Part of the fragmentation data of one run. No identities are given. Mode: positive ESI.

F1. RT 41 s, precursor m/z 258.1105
[104.1070,100%]
[258.1109,19%]
[124.9998,11%]
[184.0733,9%]
[86.0965,7%]

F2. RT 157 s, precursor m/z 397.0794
[245.1134,100%]
[397.0772,53%]
[152.9733,37%]
[186.1001,8%]
[230.0901,8%]
[365.0538,7%]
[185.0926,6%]
[200.1156,6%]
[244.1056,5%]
[379.1043,5%]
[379.1554,4%]
[259.1291,4%]
[315.1579,3%]
[361.0931,3%]
[209.0924,2%]
[333.0993,2%]
[351.1141,2%]
[315.0869,2%]
[114.0913,2%]

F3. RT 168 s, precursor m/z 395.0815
[245.1135,100%]
[395.0824,57%]
[150.9755,34%]
[230.0899,8%]
[186.1001,8%]
[363.0553,6%]
[377.1312,6%]
[200.1157,6%]
[185.0923,6%]
[244.1055,5%]
[331.1220,3%]
[349.1362,2%]
[359.1188,2%]
[259.1296,2%]

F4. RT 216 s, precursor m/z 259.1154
[259.1140,100%]
[97.0649,12%]
[181.0857,11%]
[135.0805,11%]
[241.0997,10%]
[111.0807,10%]
[153.0913,9%]
[139.0755,9%]
[109.0649,9%]
[173.0791,9%]
[163.0755,9%]
[195.1015,9%]
[123.0803,8%]
[111.0441,7%]
[107.0856,7%]
[93.0702,7%]
[167.0705,7%]
[125.0597,7%]
[113.0595,6%]
[177.0911,6%]
[95.0492,6%]
[121.0648,6%]

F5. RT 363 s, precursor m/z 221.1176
[221.1152,100%]
[89.0598,95%]
[111.0441,41%]
[163.1117,40%]
[145.1012,22%]
[123.0804,15%]
[101.0961,13%]
[161.0962,11%]
[175.1118,10%]
[109.0648,10%]
[145.1220,9%]
[121.1012,9%]
[203.1064,6%]
[111.0804,6%]
[105.0699,5%]
[137.0961,5%]
[119.0856,5%]
[133.1012,5%]
[87.0442,5%]
[83.0857,4%]
[179.1065,4%]
[161.1325,4%]

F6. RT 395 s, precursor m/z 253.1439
[253.1416,100%]
[123.0804,98%]
[105.0699,85%]
[195.1015,51%]
[109.1012,38%]
[193.1223,36%]
[123.0441,35%]
[175.1118,35%]
[167.1067,33%]
[97.0649,30%]
[235.1328,29%]
[99.0441,28%]
[137.0961,28%]
[107.0856,27%]
[125.0961,25%]
[217.1226,24%]
[121.1012,24%]
[115.0754,23%]
[111.0804,19%]
[147.1168,18%]
[109.0649,18%]
[139.0754,18%]

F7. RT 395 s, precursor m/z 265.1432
[105.0700,100%]
[247.1329,30%]
[205.1223,28%]
[163.1117,20%]
[121.1012,20%]
[181.1223,19%]
[159.1170,18%]
[219.1379,17%]
[111.0441,17%]
[187.1118,16%]
[123.0804,16%]
[201.1273,15%]
[107.0855,14%]
[119.0856,14%]
[145.1013,14%]
[161.0963,14%]
[207.1015,13%]
[149.0963,13%]
[191.1065,13%]
[177.1274,13%]
[229.1226,12%]
[189.0910,12%]

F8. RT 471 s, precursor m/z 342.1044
[324.0937,100%]
[285.0100,36%]
[284.0260,14%]
[268.9786,9%]
[342.1042,9%]
[308.0623,8%]
[282.0467,4%]
[283.0307,3%]
[266.0150,3%]
[303.0205,3%]
[292.0312,3%]
[266.9991,2%]

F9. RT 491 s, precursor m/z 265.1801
[265.1783,100%]
[205.1588,52%]
[173.1325,51%]
[133.1012,46%]
[247.1694,43%]
[131.0855,30%]
[233.1537,30%]
[175.1119,29%]
[191.1430,28%]
[145.1013,27%]
[107.0855,25%]
[219.1384,25%]
[109.1013,25%]
[149.0962,24%]
[121.1012,24%]
[123.0805,24%]
[119.0856,24%]
[147.1168,23%]
[205.1226,23%]
[111.0805,22%]
[157.1013,22%]
[137.0961,21%]

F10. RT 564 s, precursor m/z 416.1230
[324.0935,100%]
[398.1122,28%]
[359.0286,21%]
[91.0575,15%]
[416.1229,13%]
[284.0258,11%]
[308.0621,7%]
[250.0746,7%]
[342.9973,5%]
[282.0464,4%]
[324.9863,3%]
[266.0145,2%]
[292.0309,2%]

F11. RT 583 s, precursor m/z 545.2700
[124.9999,100%]
[187.0189,99%]
[89.0421,90%]
[98.9842,5%]
[359.2584,3%]
[91.0543,3%]
[93.0699,3%]
[128.1069,3%]
[79.0545,3%]
[131.0855,2%]
[95.0856,2%]
[105.0700,2%]
[119.0856,2%]
[81.0701,2%]
[159.1493,2%]

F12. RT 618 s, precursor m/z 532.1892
[532.1887,100%]
[344.9768,52%]
[91.0575,31%]
[415.0369,4%]
[93.0699,2%]
[123.0807,2%]
[95.0856,2%]
[107.0856,2%]
[326.9638,2%]
[104.1070,2%]
[109.1015,2%]
[81.0700,2%]
[97.0648,2%]
[99.0440,2%]
[109.0648,2%]
[114.0733,2%]
[121.1013,2%]
[133.1012,2%]
[111.0805,2%]
[113.0598,1%]
[89.0598,1%]
[135.0807,1%]

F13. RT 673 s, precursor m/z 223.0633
[121.1009,100%]
[223.0639,98%]
[107.0855,66%]
[163.1116,66%]
[123.0807,55%]
[205.1602,53%]
[147.1174,49%]
[95.0857,45%]
[159.1173,44%]
[163.1481,42%]
[93.0701,41%]
[131.0858,34%]

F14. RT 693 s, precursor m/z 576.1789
[499.0945,100%]
[351.0576,13%]
[161.0634,10%]
[425.0766,9%]
[393.1039,6%]
[217.0712,5%]
[95.0857,5%]
[123.0806,4%]
[121.1013,4%]
[81.0702,4%]
[107.0857,4%]
[109.1015,4%]
[145.1227,4%]
[97.0652,3%]
[119.0856,3%]
[125.0964,3%]
[109.0649,3%]
[209.1177,3%]
[83.0857,3%]
[111.1169,3%]
[137.0962,3%]
[344.9772,3%]

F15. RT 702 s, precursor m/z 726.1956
[359.0286,100%]
[299.0618,55%]
[427.0547,47%]
[225.0430,38%]
[223.0638,38%]
[285.0097,36%]
[91.0575,35%]
[357.0494,35%]
[418.9950,32%]
[415.0366,27%]
[344.9766,20%]
[353.0358,17%]
[325.0410,14%]
[489.0559,12%]
[167.0555,12%]
[268.9792,9%]
[309.0454,8%]
[297.0826,8%]
[399.1039,7%]
[281.0502,7%]
[145.0314,7%]
[367.0871,6%]

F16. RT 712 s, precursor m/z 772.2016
[91.0575,100%]
[167.0556,99%]
[475.0035,75%]
[563.0743,60%]
[359.0284,52%]
[418.9948,40%]
[149.0448,40%]
[299.0614,27%]
[493.0135,17%]
[225.0425,16%]
[579.1014,15%]
[193.0347,14%]
[239.0955,14%]
[223.0638,12%]
[400.9859,10%]
[285.0099,10%]
[344.9770,9%]
[267.0529,8%]
[415.0368,7%]
[114.0738,7%]
[665.1421,6%]
[489.0567,6%]

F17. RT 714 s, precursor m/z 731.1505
[731.1479,100%]
[643.1339,17%]
[91.0575,9%]
[138.8394,6%]
[185.0201,5%]

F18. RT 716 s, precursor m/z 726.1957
[418.9952,100%]
[359.0287,77%]
[91.0575,73%]
[167.0554,54%]
[489.0550,44%]
[299.0619,39%]
[427.0547,33%]
[357.0494,32%]
[475.0031,29%]
[225.0431,29%]
[223.0637,27%]
[145.0316,25%]
[285.0097,24%]
[149.0450,21%]
[563.0742,16%]
[400.9848,16%]
[355.0698,13%]
[415.0372,11%]
[353.0365,11%]
[493.0138,8%]
[191.0550,8%]
[399.0534,8%]

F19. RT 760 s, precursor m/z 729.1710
[729.1735,100%]
[385.1783,11%]
[380.4025,4%]
[256.7468,4%]
[152.1392,4%]
[206.2279,4%]
[99.0490,4%]

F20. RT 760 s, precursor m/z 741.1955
[299.0619,100%]
[91.0575,43%]
[167.0556,39%]
[359.0289,37%]
[344.9769,19%]
[239.0950,16%]
[149.0448,16%]
[225.0430,13%]
[415.0363,11%]
[281.0511,10%]
[355.0706,10%]
[285.0101,8%]
[283.0292,7%]
[429.0896,6%]
[221.0856,5%]
[114.0735,4%]
[342.9976,3%]
[341.0187,2%]
[324.9843,2%]
[418.9946,2%]

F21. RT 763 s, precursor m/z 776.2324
[355.0700,100%]
[299.0618,84%]
[91.0574,68%]
[285.0097,67%]
[359.0286,60%]
[223.0639,31%]
[167.0555,30%]
[371.1014,30%]
[225.0430,29%]
[429.0887,25%]
[149.0449,11%]
[281.0506,10%]
[373.0805,10%]
[297.0822,9%]
[303.0207,7%]
[268.9783,7%]
[342.9971,6%]
[344.9767,5%]
[341.0175,5%]
[415.0367,5%]
[445.1201,5%]
[239.0952,5%]

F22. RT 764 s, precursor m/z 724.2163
[425.0755,100%]
[351.0569,99%]
[217.0713,65%]
[499.0939,21%]
[393.1039,20%]
[647.1313,16%]
[161.0630,12%]
[91.0575,12%]
[467.1220,11%]
[299.0620,10%]
[295.0488,9%]
[573.1134,8%]
[355.0700,8%]
[285.0103,7%]
[541.1440,6%]
[319.0859,6%]
[167.0554,5%]
[143.0526,5%]
[223.0635,5%]
[277.0375,5%]
[225.0433,5%]
[291.0898,4%]

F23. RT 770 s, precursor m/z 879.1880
[879.1876,100%]
[91.0574,15%]
[791.1718,14%]
[237.0801,11%]
[167.0555,7%]
[285.0112,7%]
[287.0075,6%]
[225.0435,4%]
[359.0281,4%]
[299.0629,4%]
[418.9950,4%]
[356.0734,4%]
[357.0704,4%]
[775.7397,4%]
[596.5012,4%]
[396.4323,4%]
[77.9991,3%]
[91.8637,3%]

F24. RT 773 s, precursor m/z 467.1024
[467.1022,100%]
[385.1787,66%]
[399.1956,12%]
[123.0808,2%]
[228.9228,2%]
[123.0417,2%]

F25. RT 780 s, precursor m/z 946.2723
[217.0714,100%]
[351.0567,71%]
[425.0755,53%]
[573.1132,26%]
[161.0627,22%]
[647.1331,19%]
[499.0936,19%]
[869.1854,18%]
[299.0616,17%]
[291.0900,15%]
[91.0574,14%]
[355.0693,12%]
[285.0095,10%]
[365.1089,8%]
[801.1655,8%]
[225.0430,7%]
[167.0556,7%]
[239.0952,6%]
[143.0522,5%]
[359.0299,4%]
[418.9957,4%]
[439.1286,3%]

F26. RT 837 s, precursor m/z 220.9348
[90.9767,100%]
[161.0962,13%]
[179.1067,9%]
[165.0548,8%]
[203.1062,5%]
[137.0598,4%]
[163.1119,4%]
[175.1122,4%]
[119.0857,3%]
[133.1011,3%]
[123.0804,3%]
[109.0649,2%]
[147.1169,2%]
[193.1228,2%]

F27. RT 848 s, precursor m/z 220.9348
[90.9768,100%]
[161.0963,15%]
[179.1068,8%]
[165.0547,8%]
[175.1116,6%]
[203.1059,6%]
[137.0598,4%]
[123.0805,3%]
[119.0856,3%]
[105.0700,3%]
[133.1014,3%]
[109.0652,3%]
[163.1119,3%]
[95.0857,2%]
[161.1328,2%]
[193.1223,2%]
[157.1013,2%]

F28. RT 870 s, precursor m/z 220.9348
[90.9767,100%]
[161.0963,10%]
[179.1065,8%]
[165.0547,7%]
[175.1117,5%]
[203.1065,4%]
[137.0597,3%]
[133.1010,3%]
[193.1228,3%]
[109.0649,3%]
[105.0700,2%]
[119.0857,2%]
[123.0806,2%]
[121.1012,2%]

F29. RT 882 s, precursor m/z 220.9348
[90.9767,100%]
[161.0963,11%]
[165.0546,7%]
[179.1067,6%]
[175.1114,4%]
[203.1062,3%]
[109.0648,2%]
[137.0596,2%]
[133.1010,2%]
[203.1435,2%]

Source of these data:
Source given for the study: environmental samples
Instrument: Q Exactive
Preparation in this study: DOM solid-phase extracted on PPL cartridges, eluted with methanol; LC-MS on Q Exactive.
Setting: water depth 2 m
Material: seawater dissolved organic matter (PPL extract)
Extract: PPL solid-phase extraction, methanol
Study: DOM - Patagonia Fjord
